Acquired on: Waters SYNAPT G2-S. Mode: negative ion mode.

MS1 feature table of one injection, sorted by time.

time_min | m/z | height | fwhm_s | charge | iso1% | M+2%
12.00 | 82.954 | 2.2e2 | 4 | - | - | -
12.00 | 154.947 | 1.9e2 | 2 | - | - | -
12.00 | 172.958 | 3.1e2 | 2 | - | - | -
12.01 | 218.007 | 1.8e2 | 3 | - | - | -
12.03 | 283.264 | 3.5e2 | 5 | - | - | -
12.09 | 141.017 | 3.6e2 | 1 | - | - | -
12.09 | 255.234 | 3.7e2 | 1 | - | - | -
12.14 | 283.262 | 3.2e2 | 3 | - | - | -
12.16 | 218.006 | 1.9e2 | 2 | - | - | -
12.19 | 154.948 | 2.1e2 | 2 | - | - | -
12.20 | 218.006 | 2.8e2 | 1 | - | - | -
12.23 | 218.007 | 2.1e2 | 2 | - | - | -
12.24 | 283.264 | 3.7e2 | 3 | - | - | -
12.24 | 232.927 | 1.8e2 | 2 | - | - | -
12.29 | 172.957 | 3.0e2 | 2 | - | - | -
12.30 | 59.014 | 2.4e2 | 1 | - | - | -
12.31 | 82.954 | 2.1e2 | 6 | - | - | -
12.37 | 232.925 | 1.9e2 | 3 | - | - | -
12.39 | 116.972 | 2.6e2 | 2 | - | - | -
12.40 | 154.947 | 3.2e2 | 1 | - | - | -
12.42 | 255.233 | 3.4e2 | 1 | - | - | -
12.43 | 154.947 | 2.5e2 | 1 | - | - | -
12.46 | 172.957 | 2.2e2 | 2 | - | - | -
12.49 | 82.954 | 1.9e2 | 2 | - | - | -
12.55 | 141.017 | 3.2e2 | 4 | - | - | -
12.58 | 283.264 | 4.7e2 | 6 | 1 | 16 | -
12.58 | 218.005 | 2.2e2 | 4 | - | - | -
12.66 | 255.232 | 3.2e2 | 3 | - | - | -
12.68 | 59.014 | 2.0e2 | 2 | - | - | -
12.70 | 255.233 | 2.3e2 | 3 | - | - | -
12.70 | 116.972 | 2.1e2 | 5 | - | - | -
12.70 | 154.947 | 2.0e2 | 2 | - | - | -
12.70 | 232.925 | 1.8e2 | 2 | - | - | -
12.73 | 141.017 | 3.0e2 | 9 | - | - | -
12.77 | 283.263 | 3.5e2 | 3 | - | - | -
12.86 | 218.006 | 2.4e2 | 1 | - | - | -
12.87 | 255.234 | 3.1e2 | 2 | - | - | -
12.88 | 141.017 | 2.9e2 | 4 | - | - | -
12.89 | 82.954 | 1.9e2 | 3 | - | - | -
12.92 | 218.005 | 2.5e2 | 1 | - | - | -
12.94 | 82.954 | 2.0e2 | 1 | - | - | -
12.97 | 141.017 | 3.2e2 | 3 | - | - | -
12.98 | 59.014 | 1.8e2 | 2 | - | - | -
12.98 | 232.923 | 2.6e2 | 2 | - | - | -
13.00 | 82.954 | 2.4e2 | 3 | - | - | -
13.02 | 255.233 | 3.4e2 | 5 | - | - | -
13.08 | 218.006 | 1.9e2 | 3 | - | - | -
13.09 | 141.016 | 3.5e2 | 2 | - | - | -
13.10 | 172.958 | 2.9e2 | 2 | - | - | -
13.10 | 141.017 | 3.6e2 | 1 | - | - | -
13.12 | 255.231 | 1.9e2 | 2 | - | - | -
13.14 | 154.947 | 2.7e2 | 2 | - | - | -
13.15 | 232.924 | 1.8e2 | 2 | - | - | -
13.18 | 255.233 | 3.3e2 | 8 | - | - | -
13.21 | 174.993 | 1.8e2 | 5 | - | - | -
13.24 | 283.264 | 6.6e2 | 4 | - | - | -
13.26 | 59.014 | 1.9e2 | 5 | - | - | -
13.28 | 82.954 | 3.0e2 | 4 | - | - | -
13.30 | 178.051 | 1.8e2 | 1 | - | - | -
13.31 | 255.231 | 2.3e2 | 2 | - | - | -
13.35 | 283.263 | 6.2e2 | 1 | - | - | -
13.37 | 255.233 | 3.3e2 | 4 | - | - | -
13.42 | 141.016 | 3.5e2 | 4 | - | - | -
13.42 | 154.946 | 2.4e2 | 2 | - | - | -
13.43 | 232.924 | 1.9e2 | 4 | - | - | -
13.55 | 255.231 | 2.4e2 | 1 | - | - | -
13.59 | 232.924 | 1.9e2 | 2 | - | - | -
13.61 | 172.958 | 2.0e2 | 7 | - | - | -
13.62 | 255.232 | 3.4e2 | 3 | - | - | -
13.65 | 154.947 | 1.8e2 | 9 | - | - | -
13.69 | 223.030 | 2.3e2 | 2 | - | - | -
13.76 | 283.264 | 4.3e2 | 4 | - | - | -
13.78 | 82.954 | 1.9e2 | 2 | - | - | -
13.81 | 232.925 | 1.9e2 | 8 | - | - | -
13.82 | 218.006 | 2.1e2 | 2 | - | - | -
13.82 | 59.013 | 1.8e2 | 3 | - | - | -
13.85 | 172.958 | 1.8e2 | 5 | - | - | -
13.93 | 154.948 | 2.7e2 | 4 | - | - | -
13.96 | 283.265 | 3.6e2 | 1 | 1 | 24 | -
13.98 | 82.954 | 1.8e2 | 2 | - | - | -
13.99 | 59.013 | 2.0e2 | 1 | - | - | -
13.99 | 232.925 | 1.8e2 | 2 | - | - | -
14.01 | 255.233 | 3.2e2 | 1 | - | - | -
14.03 | 116.973 | 1.8e2 | 1 | - | - | -
14.04 | 82.954 | 1.9e2 | 3 | - | - | -
14.09 | 154.948 | 2.2e2 | 5 | - | - | -
14.12 | 82.954 | 2.0e2 | 4 | - | - | -
14.18 | 283.265 | 5.9e2 | 1 | - | - | -
14.19 | 172.958 | 2.2e2 | 2 | - | - | -
14.20 | 283.263 | 3.5e2 | 2 | - | - | -
14.20 | 141.017 | 2.9e2 | 1 | - | - | -
14.20 | 232.923 | 1.9e2 | 2 | - | - | -
14.28 | 255.231 | 3.2e2 | 1 | - | - | -
14.41 | 178.051 | 2.0e2 | 2 | - | - | -
14.42 | 82.955 | 2.1e2 | 2 | - | - | -
14.45 | 283.264 | 5.7e2 | 2 | - | - | -
14.45 | 141.019 | 2.3e2 | 1 | - | - | -
14.52 | 255.233 | 3.5e2 | 8 | - | - | -
14.61 | 154.948 | 2.3e2 | 2 | - | - | -
14.63 | 255.234 | 3.8e2 | 1 | - | - | -
14.71 | 172.958 | 2.0e2 | 2 | - | - | -
14.80 | 183.067 | 2.0e2 | 3 | - | - | -
14.83 | 255.232 | 1.9e2 | 4 | - | - | -
14.84 | 172.958 | 2.5e2 | 1 | - | - | -
14.85 | 141.016 | 3.1e2 | 1 | - | - | -
14.85 | 223.030 | 1.8e2 | 2 | - | - | -
14.88 | 154.948 | 2.2e2 | 2 | - | - | -
14.88 | 283.265 | 5.5e2 | 2 | - | - | -
14.90 | 201.026 | 2.7e2 | 1 | - | - | -
14.91 | 255.235 | 2.3e2 | 2 | - | - | -
14.97 | 154.947 | 2.0e2 | 3 | - | - | -
14.98 | 232.926 | 2.1e2 | 3 | - | - | -
15.01 | 82.954 | 1.9e2 | 3 | - | - | -
15.04 | 172.958 | 2.0e2 | 9 | - | - | -
15.06 | 201.025 | 3.1e2 | 1 | - | - | -
15.06 | 141.017 | 3.5e2 | 2 | - | - | -
15.11 | 116.972 | 1.9e2 | 4 | - | - | -
15.14 | 255.233 | 2.9e2 | 2 | - | - | -
15.18 | 82.954 | 2.5e2 | 2 | - | - | -
15.19 | 283.264 | 4.5e2 | 3 | 1 | 22 | -
15.22 | 141.017 | 2.9e2 | 4 | - | - | -
15.23 | 201.025 | 2.4e2 | 4 | - | - | -
15.26 | 82.955 | 1.9e2 | 5 | - | - | -
15.27 | 172.957 | 2.2e2 | 1 | - | - | -
15.33 | 116.973 | 2.0e2 | 6 | - | - | -
15.46 | 255.232 | 3.2e2 | 1 | - | - | -
15.47 | 141.016 | 2.7e2 | 8 | - | - | -
15.47 | 223.027 | 2.3e2 | 1 | - | - | -
15.47 | 59.014 | 1.8e2 | 1 | - | - | -
15.52 | 116.972 | 2.2e2 | 2 | - | - | -
15.52 | 201.025 | 1.8e2 | 7 | - | - | -
15.55 | 283.264 | 4.4e2 | 9 | - | - | -
15.58 | 255.233 | 3.2e2 | 7 | - | - | -
15.63 | 141.016 | 2.2e2 | 3 | - | - | -
15.66 | 154.947 | 1.9e2 | 3 | - | - | -
15.67 | 172.958 | 2.6e2 | 1 | - | - | -
15.69 | 141.017 | 3.0e2 | 9 | - | - | -
15.69 | 283.267 | 2.5e2 | 1 | - | - | -
15.70 | 116.972 | 2.0e2 | 3 | - | - | -
15.73 | 59.013 | 1.9e2 | 3 | - | - | -
15.73 | 223.028 | 1.8e2 | 1 | - | - | -
15.75 | 283.263 | 3.5e2 | 3 | - | - | -
15.77 | 255.234 | 2.3e2 | 1 | - | - | -
15.79 | 232.926 | 2.2e2 | 3 | - | - | -
15.82 | 82.954 | 2.4e2 | 1 | - | - | -
15.91 | 172.957 | 2.5e2 | 2 | - | - | -
15.91 | 255.232 | 2.4e2 | 1 | - | - | -
15.98 | 255.235 | 2.9e2 | 2 | - | - | -
16.01 | 283.265 | 5.0e2 | 12 | - | - | -
16.04 | 116.973 | 1.9e2 | 2 | - | - | -
16.05 | 255.233 | 3.0e2 | 3 | - | - | -
16.06 | 172.143 | 2.7e2 | 2 | - | - | -
16.06 | 283.264 | 4.0e2 | 5 | - | - | -
16.07 | 59.014 | 1.9e2 | 3 | - | - | -
16.11 | 255.236 | 2.1e2 | 3 | - | - | -
16.11 | 172.958 | 2.8e2 | 1 | - | - | -
16.16 | 154.949 | 2.0e2 | 3 | - | - | -
16.17 | 253.144 | 1.9e2 | 6 | - | - | -
16.19 | 283.265 | 4.1e2 | 5 | - | - | -
16.20 | 232.976 | 1.8e2 | 2 | - | - | -
16.24 | 172.959 | 2.0e2 | 3 | - | - | -
16.24 | 154.949 | 1.9e2 | 8 | - | - | -
16.28 | 141.017 | 4.1e2 | 5 | - | - | -
16.28 | 201.026 | 1.8e2 | 5 | - | - | -
16.28 | 145.051 | 1.8e2 | 1 | - | - | -
16.29 | 171.140 | 3.9e3 | 22 | - | - | -
16.33 | 183.067 | 2.1e2 | 4 | - | - | -
16.33 | 172.143 | 5.7e2 | 7 | - | - | -
16.34 | 232.926 | 2.0e2 | 2 | - | - | -
16.35 | 82.954 | 2.1e2 | 1 | - | - | -
16.35 | 173.013 | 1.9e2 | 2 | - | - | -
16.36 | 59.014 | 2.1e2 | 2 | - | - | -
16.38 | 232.976 | 1.9e2 | 2 | - | - | -
16.40 | 253.143 | 2.4e2 | 3 | - | - | -
16.42 | 154.948 | 2.0e2 | 7 | - | - | -
16.47 | 174.993 | 2.0e2 | 1 | - | - | -
16.49 | 218.007 | 2.0e2 | 2 | - | - | -
16.50 | 283.265 | 4.3e2 | 2 | - | - | -
16.52 | 141.017 | 3.4e2 | 3 | - | - | -
16.56 | 172.143 | 3.5e2 | 1 | - | - | -
16.58 | 232.926 | 1.9e2 | 4 | - | - | -
16.58 | 154.948 | 1.9e2 | 2 | - | - | -
16.58 | 172.958 | 2.0e2 | 9 | - | - | -
16.60 | 82.954 | 2.4e2 | 2 | - | - | -
16.60 | 59.014 | 1.8e2 | 4 | - | - | -
16.64 | 255.234 | 3.0e2 | 4 | - | - | -
16.70 | 82.955 | 2.1e2 | 2 | - | - | -
16.70 | 154.949 | 2.1e2 | 5 | - | - | -
16.71 | 59.014 | 2.4e2 | 2 | - | - | -
16.77 | 283.265 | 4.4e2 | 4 | - | - | -
16.77 | 255.234 | 3.7e2 | 4 | - | - | -
16.82 | 232.975 | 2.2e2 | 2 | - | - | -
16.86 | 171.140 | 2.4e2 | 5 | - | - | -
16.87 | 255.236 | 2.6e2 | 1 | - | - | -
16.87 | 218.010 | 1.9e2 | 2 | - | - | -
16.94 | 141.017 | 3.5e2 | 2 | - | - | -
16.99 | 283.265 | 5.0e2 | 3 | - | - | -
17.00 | 255.234 | 3.8e2 | 6 | - | - | -
17.00 | 154.948 | 2.0e2 | 1 | - | - | -
17.06 | 141.018 | 3.4e2 | 2 | - | - | -
